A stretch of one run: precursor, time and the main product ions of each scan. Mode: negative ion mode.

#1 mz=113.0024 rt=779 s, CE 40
{(68.9955 100%) (113.0030 6%)}

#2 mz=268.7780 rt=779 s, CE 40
{(126.9047 100%) (268.7782 21%)}

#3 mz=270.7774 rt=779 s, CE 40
{(126.9047 100%) (268.7782 5%) (270.7773 30%)}

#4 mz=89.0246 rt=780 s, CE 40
{(53.3099 2%) (58.5139 2%) (59.2414 2%) (61.4088 2%) (62.5942 2%) (66.1683 2%) (67.2717 2%) (78.3506 2%) (87.0089 3%) (89.0246 100%)}

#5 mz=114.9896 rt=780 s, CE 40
{(68.9956 100%) (99.9263 5%) (112.9857 6%) (113.0030 4%)}

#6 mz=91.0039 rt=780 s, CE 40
{(82.8656 9%) (84.1342 8%) (84.4048 9%) (89.0246 100%)}

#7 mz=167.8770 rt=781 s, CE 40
{(68.9957 8%) (97.0665 3%) (107.0503 2%) (125.0605 2%) (125.0968 3%) (153.0071 3%) (167.8770 100%)}

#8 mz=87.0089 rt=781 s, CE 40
{(68.3237 14%) (71.3899 14%) (79.4100 17%) (87.0090 100%)}

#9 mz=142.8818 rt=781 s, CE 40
{(79.9577 4%) (87.0091 5%) (97.0669 4%) (98.0520 6%) (98.0710 5%) (99.0459 4%) (99.0549 20%) (113.9261 5%) (115.9206 100%) (142.8820 27%)}

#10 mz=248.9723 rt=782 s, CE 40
{(68.9957 5%) (112.9857 100%) (154.9730 5%) (248.9724 74%)}

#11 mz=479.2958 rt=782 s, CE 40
{(61.9883 4%) (78.9590 38%) (140.0112 12%) (152.9955 16%) (196.0381 4%) (281.2477 100%) (282.2511 82%) (283.2544 37%) (284.2577 5%)}

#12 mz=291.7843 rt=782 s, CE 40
{(57.9753 100%) (96.9606 24%) (192.1140 6%) (193.1586 16%) (208.9214 4%) (220.1461 5%) (221.1540 9%) (236.1051 6%)}

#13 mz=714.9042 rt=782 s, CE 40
{(78.9591 100%) (84.9907 32%) (112.9857 4%) (134.1766 4%) (134.9874 5%) (140.0117 22%) (152.9950 19%) (156.0060 8%) (184.9844 5%) (200.9540 27%) (243.1192 4%) (250.9753 10%) (253.2158 5%) (265.2175 18%) (267.2318 10%) (280.2336 4%)}

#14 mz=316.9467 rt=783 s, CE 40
{(112.9857 100%)}

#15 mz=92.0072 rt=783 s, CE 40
{(51.6623 85%) (56.3807 89%) (59.4871 91%) (64.8911 93%) (70.0320 99%) (73.0469 83%) (80.1577 100%)}

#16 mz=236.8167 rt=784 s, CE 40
{(126.9048 100%) (234.8170 6%) (236.8164 41%)}

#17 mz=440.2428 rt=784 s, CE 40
{(78.9591 100%) (96.9605 11%) (96.9698 5%) (152.9954 22%) (153.9985 8%) (156.0051 32%) (208.0970 12%) (351.9505 6%) (361.8118 6%) (365.1607 9%) (397.1892 9%)}

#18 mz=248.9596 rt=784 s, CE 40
{(68.9957 7%) (112.9857 100%) (154.9735 5%)}

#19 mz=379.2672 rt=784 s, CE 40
{(61.9880 100%) (62.9422 10%) (70.0687 13%) (96.9606 72%) (113.1272 14%) (333.2622 24%) (347.3188 14%)}

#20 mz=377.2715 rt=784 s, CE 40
{(61.9882 100%) (96.9605 26%) (149.8678 20%) (179.2244 21%) (292.0953 24%) (321.0011 22%)}

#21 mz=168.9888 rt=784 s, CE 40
{(50.9566 50%) (85.0296 91%) (97.0665 100%) (125.0605 77%) (168.9907 91%)}

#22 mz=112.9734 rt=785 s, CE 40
{(68.9955 100%)}

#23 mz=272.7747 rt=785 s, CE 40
{(59.0136 5%) (126.9047 100%) (270.7768 23%) (272.7747 22%)}

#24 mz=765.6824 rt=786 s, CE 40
{(78.9591 100%) (140.0117 9%) (141.0149 13%) (142.0181 49%) (156.0059 5%) (282.2819 8%) (283.2858 10%) (284.2914 5%) (294.2823 13%) (295.2857 25%) (296.2899 36%) (297.2972 37%) (298.3053 24%) (299.3089 23%)}

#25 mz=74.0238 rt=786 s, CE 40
{(50.8695 1%) (51.8383 1%) (56.0131 7%) (59.5795 1%) (63.2364 1%) (66.5098 2%) (67.5315 1%) (70.3800 1%) (72.0077 2%) (72.0170 9%) (74.0238 100%)}

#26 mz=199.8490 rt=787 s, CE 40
{(57.9753 100%) (139.1124 8%)}

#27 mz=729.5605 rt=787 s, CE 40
{(78.9590 66%) (140.0115 37%) (152.9953 5%) (196.0371 5%) (267.2322 17%) (268.2352 6%) (279.2320 72%) (280.2353 67%) (281.2470 100%) (282.2509 60%) (283.2553 19%) (284.2620 4%)}

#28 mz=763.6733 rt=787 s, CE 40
{(78.9591 100%) (140.0113 12%) (141.0148 12%) (142.0182 43%) (156.0055 5%) (281.2463 5%) (281.2787 6%) (283.2863 5%) (292.2760 5%) (293.2790 13%) (294.2823 26%) (295.2863 38%) (296.2906 38%) (297.2971 28%) (298.3049 16%) (299.3091 9%)}

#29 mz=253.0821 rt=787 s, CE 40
{(57.0345 9%) (58.9299 8%) (66.9466 7%) (68.9956 11%) (112.0154 11%) (112.9853 21%) (160.8718 15%) (253.0818 100%)}

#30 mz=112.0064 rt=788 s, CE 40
{(68.9955 100%)}

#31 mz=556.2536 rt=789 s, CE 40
{(78.9591 17%) (83.0504 4%) (96.9606 6%) (155.0013 4%) (156.0055 7%) (233.0686 100%) (234.0739 12%) (235.0835 19%) (338.4153 4%)}

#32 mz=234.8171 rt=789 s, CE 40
{(73.0294 5%) (126.9046 100%) (233.1540 31%) (234.8172 33%)}

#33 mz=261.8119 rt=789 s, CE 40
{(126.9047 100%) (261.8113 25%)}

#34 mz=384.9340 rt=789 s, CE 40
{(112.9857 100%)}

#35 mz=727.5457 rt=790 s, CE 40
{(78.9590 46%) (140.0115 22%) (152.9954 6%) (196.0372 7%) (279.2320 100%) (280.2354 62%) (281.2475 85%) (282.2511 25%) (366.3815 5%)}

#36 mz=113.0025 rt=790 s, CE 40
{(68.9955 100%) (113.0029 5%)}

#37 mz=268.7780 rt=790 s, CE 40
{(126.9047 100%) (268.7781 20%)}

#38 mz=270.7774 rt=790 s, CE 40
{(126.9047 100%) (268.7783 7%) (270.7769 31%)}

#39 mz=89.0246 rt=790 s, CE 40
{(59.3085 2%) (71.0138 2%) (89.0246 100%)}

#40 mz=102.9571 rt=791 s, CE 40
{(59.0138 5%) (61.9882 9%) (99.9264 36%) (100.9615 100%) (100.9678 14%)}

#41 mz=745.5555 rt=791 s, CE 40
{(78.9591 57%) (140.0116 23%) (142.0178 6%) (152.9954 8%) (196.0379 7%) (269.2471 7%) (280.2361 10%) (281.2477 100%) (282.2512 80%) (283.2607 45%) (284.2669 28%) (285.2703 8%) (295.2626 6%)}

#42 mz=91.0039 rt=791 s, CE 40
{(52.5732 6%) (61.7969 7%) (74.9390 7%) (74.9988 7%) (83.4106 8%) (89.0246 100%)}

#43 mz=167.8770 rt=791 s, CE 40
{(57.0379 2%) (68.9954 5%) (97.0667 2%) (100.9679 2%) (111.0450 2%) (122.9757 2%) (125.0964 3%) (141.8917 2%) (149.0510 2%) (153.0062 2%) (167.8771 100%)}

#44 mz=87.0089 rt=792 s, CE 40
{(61.5837 14%) (87.0090 100%)}

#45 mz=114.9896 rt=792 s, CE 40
{(68.9955 100%) (112.9856 5%) (113.0028 5%)}

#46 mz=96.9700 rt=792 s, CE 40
{(78.9591 100%) (96.9700 19%)}

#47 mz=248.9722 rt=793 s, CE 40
{(68.9957 6%) (112.9857 100%) (248.9723 82%)}

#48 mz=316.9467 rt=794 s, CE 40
{(91.6421 6%) (112.9857 100%)}

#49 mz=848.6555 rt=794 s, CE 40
{(78.9590 100%) (112.9856 6%) (168.0426 58%) (169.0462 8%)}

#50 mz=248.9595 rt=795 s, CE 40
{(112.9857 100%) (154.9733 5%)}

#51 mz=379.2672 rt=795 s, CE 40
{(57.0657 12%) (61.9880 100%) (78.9590 25%) (96.9605 76%)}

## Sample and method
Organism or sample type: Caenorhabditis elegans
Preparation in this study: Pooled samples resuspended in 120 uL water; HSS T3 UPLC, water/acetonitrile with 0.1% formic acid gradient; Q Exactive Orbitrap, positive and negative, 70-1000 m/z, data-dependent MS/MS.
Method: negative mode
Fraction: 4-4.5 min
Treatment: heat shock
This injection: fractionation: fraction 4-4.5 min
Dataset: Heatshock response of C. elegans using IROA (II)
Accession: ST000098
